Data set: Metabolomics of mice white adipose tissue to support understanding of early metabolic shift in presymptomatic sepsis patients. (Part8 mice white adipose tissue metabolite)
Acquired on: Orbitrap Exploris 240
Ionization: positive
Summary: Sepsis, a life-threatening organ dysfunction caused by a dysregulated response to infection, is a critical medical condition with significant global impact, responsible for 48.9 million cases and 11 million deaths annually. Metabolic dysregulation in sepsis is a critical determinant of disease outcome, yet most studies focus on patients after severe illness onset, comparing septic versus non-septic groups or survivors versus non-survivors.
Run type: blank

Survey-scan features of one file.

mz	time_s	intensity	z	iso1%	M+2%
420.319	3	2.9e4	-	-	-
376.820	5	3.6e4	-	-	-
131.950	6	3.2e4	-	-	-
498.844	6	2.9e4	-	-	-
146.974	6	2.8e4	-	-	-
88.968	7	1.5e5	-	-	-
144.983	7	3.7e4	-	-	-
100.932	7	3.6e4	-	-	-
149.985	7	3.3e4	-	-	-
104.963	8	2.7e5	-	-	-
145.967	8	4.4e4	-	-	-
148.973	8	4.3e4	-	-	-
122.974	8	3.8e4	-	-	-
192.972	8	3.6e4	-	-	-
177.993	8	3.5e4	-	-	-
401.866	8	3.5e4	-	-	-
296.899	8	2.9e4	-	-	-
485.811	8	7.4e4	-	-	-
499.828	8	5.0e4	-	-	-
314.850	8	2.8e4	-	-	-
127.956	8	2.5e4	-	-	-
415.845	9	5.9e4	-	-	-
476.817	9	3.1e4	-	-	-
167.972	9	2.6e4	-	-	-
403.860	10	1.1e5	-	-	-
160.017	10	2.6e4	-	-	-
79.956	11	4.3e5	-	-	-
96.982	11	2.0e5	-	-	-
81.954	11	1.9e5	-	-	-
98.980	11	8.9e4	-	-	-
172.033	11	2.9e4	-	-	-
173.029	12	2.5e5	-	-	-
417.840	13	1.7e5	-	-	-
158.017	13	8.0e4	-	-	-
161.010	13	6.3e4	-	-	-
448.846	13	3.6e4	-	-	-
171.033	15	2.7e4	-	-	-
418.840	16	3.5e4	-	-	-
271.909	16	3.4e4	-	-	-
429.824	16	1.3e5	-	-	-
157.018	16	8.6e4	-	-	-
160.013	16	6.7e4	-	-	-
416.844	17	3.4e4	-	-	-
258.901	18	9.3e4	-	-	-
97.966	18	9.2e4	-	-	-
267.896	18	2.6e4	-	-	-
430.823	20	8.1e4	-	-	-
400.800	21	2.0e5	1	18	16
257.917	23	4.0e4	-	-	-
660.308	23	3.3e4	-	-	-
450.846	23	3.6e4	-	-	-
98.060	23	2.8e4	-	-	-
435.814	24	3.1e4	-	-	-
420.810	25	3.0e4	-	-	-
398.805	26	5.2e4	-	-	-
399.804	26	3.9e4	-	-	-
422.804	26	3.8e4	-	-	-
460.830	27	8.6e4	-	-	-
416.816	27	2.7e4	-	-	-
418.811	28	1.1e5	-	-	-
467.801	32	7.4e4	-	-	-
466.819	33	2.8e4	-	-	-
482.836	34	7.0e4	-	-	-
445.798	34	3.5e4	-	-	-
484.828	36	1.1e5	-	-	-
461.830	36	5.2e4	-	-	-
479.854	36	3.3e4	-	-	-
462.825	36	3.2e5	-	-	-
295.891	36	4.9e4	-	-	-
102.972	38	2.7e4	-	-	-
172.992	39	1.9e5	-	-	-
464.825	40	5.4e4	-	-	-
505.830	40	4.8e4	-	-	-
363.790	41	6.1e4	-	-	-
154.982	41	5.1e4	-	-	-
261.893	41	3.4e4	-	-	-
264.873	42	2.8e5	-	-	-
263.889	42	2.5e5	-	-	-
463.808	42	7.8e4	-	-	-
464.722	42	5.6e4	-	-	-
336.803	42	4.5e4	-	-	-
480.836	42	1.1e5	-	-	-
463.827	42	5.4e4	-	-	-
172.008	43	2.7e4	-	-	-
118.966	44	1.5e5	-	-	-
439.785	45	3.0e4	-	-	-
478.840	45	2.8e4	-	-	-
470.811	48	6.1e4	-	-	-
389.808	48	2.7e4	-	-	-
282.883	49	1.0e5	-	-	-
262.878	51	3.9e4	-	-	-
281.899	52	7.6e4	-	-	-
119.086	52	2.6e4	-	-	-
318.792	54	6.2e4	-	-	-
381.800	54	4.5e4	-	-	-
203.223	55	1.8e5	-	-	-
252.897	55	5.7e4	-	-	-
72.961	55	5.2e4	-	-	-
481.725	55	3.2e4	-	-	-
488.822	55	3.1e4	-	-	-
134.961	56	3.5e4	-	-	-
135.969	56	4.1e5	-	-	-
246.862	57	5.6e4	-	-	-
294.908	57	3.1e4	-	-	-
176.972	59	3.7e5	-	-	-
175.988	59	7.1e4	-	-	-
177.972	59	3.7e4	-	-	-
190.988	59	2.6e4	-	-	-
250.956	59	4.4e5	-	-	-
121.008	59	3.8e5	-	-	-
152.013	59	3.0e5	-	-	-
110.039	59	2.9e5	-	-	-
96.024	59	2.9e5	-	-	-
106.992	59	2.8e5	-	-	-
222.961	59	2.8e5	-	-	-
139.018	59	2.7e5	-	-	-
149.002	59	2.6e5	-	-	-
111.023	59	2.6e5	-	-	-
224.927	59	2.4e5	-	-	-
125.003	59	1.8e5	-	-	-
97.008	59	1.8e5	-	-	-
78.013	59	1.7e5	-	-	-
252.922	59	1.5e5	-	-	-
78.997	59	1.3e5	-	-	-
138.034	59	1.2e5	-	-	-
223.943	59	1.1e5	-	-	-
265.930	59	9.5e4	-	-	-
251.938	59	8.5e4	-	-	-
95.040	59	7.8e4	-	-	-
167.013	59	7.6e4	-	-	-
125.039	59	7.3e4	-	-	-
279.909	59	6.6e4	-	-	-
93.013	59	5.9e4	-	-	-
352.847	59	5.7e4	-	-	-
238.943	59	5.0e4	-	-	-
183.985	59	4.8e4	-	-	-
123.034	59	4.2e4	-	-	-
153.034	59	3.7e4	-	-	-
206.917	59	3.2e4	-	-	-
228.940	59	2.7e4	-	-	-
208.955	60	1.6e5	-	-	-
318.864	60	3.8e4	-	-	-
369.908	60	3.4e4	-	-	-
251.913	60	3.1e4	-	-	-
130.965	61	3.2e5	-	-	-
121.954	61	3.2e5	-	-	-
136.986	61	2.7e5	-	-	-
102.970	61	2.5e5	-	-	-
75.969	61	2.5e5	-	-	-
148.977	61	2.4e5	-	-	-
248.900	61	2.0e5	-	-	-
116.986	61	1.4e5	-	-	-
138.981	61	1.0e5	-	-	-
92.996	61	1.0e5	-	-	-
225.944	61	1.0e5	-	-	-
93.980	61	9.2e4	-	-	-
254.936	61	8.3e4	-	-	-
236.950	61	7.8e4	-	-	-
250.915	61	7.8e4	-	-	-
269.909	61	7.6e4	-	-	-
232.928	61	7.5e4	-	-	-
250.901	61	7.3e4	-	-	-
230.890	61	6.8e4	-	-	-
137.983	61	6.6e4	-	-	-
91.964	61	5.6e4	-	-	-
226.928	61	5.3e4	-	-	-
134.997	61	4.8e4	-	-	-
253.939	61	4.7e4	-	-	-
227.926	61	4.6e4	-	-	-
166.987	61	4.1e4	-	-	-
227.939	61	4.1e4	-	-	-
88.953	61	3.8e4	-	-	-
268.912	61	3.8e4	-	-	-
330.337	61	3.4e4	-	-	-
267.928	61	3.2e4	-	-	-
254.923	61	2.8e4	-	-	-
137.970	61	3.3e5	-	-	-
266.887	61	2.2e5	-	-	-
287.896	61	1.7e5	-	-	-
139.965	61	1.3e5	-	-	-
268.887	61	1.1e5	-	-	-
92.962	61	1.1e5	-	-	-
251.899	61	1.1e5	-	-	-
265.889	61	1.0e5	-	-	-
286.898	61	9.4e4	-	-	-
267.871	61	9.1e4	-	-	-
77.965	61	9.1e4	-	-	-
269.885	61	8.9e4	-	-	-
284.897	61	8.1e4	-	-	-
266.874	61	5.8e4	-	-	-
283.900	61	5.2e4	-	-	-
285.881	61	4.8e4	-	-	-
94.991	61	4.4e4	-	-	-
266.912	61	4.0e4	-	-	-
270.883	61	3.9e4	-	-	-
284.884	61	3.4e4	-	-	-
95.975	61	3.2e4	-	-	-
74.961	61	2.9e4	-	-	-
135.956	61	2.9e4	-	-	-
90.956	61	2.8e4	-	-	-
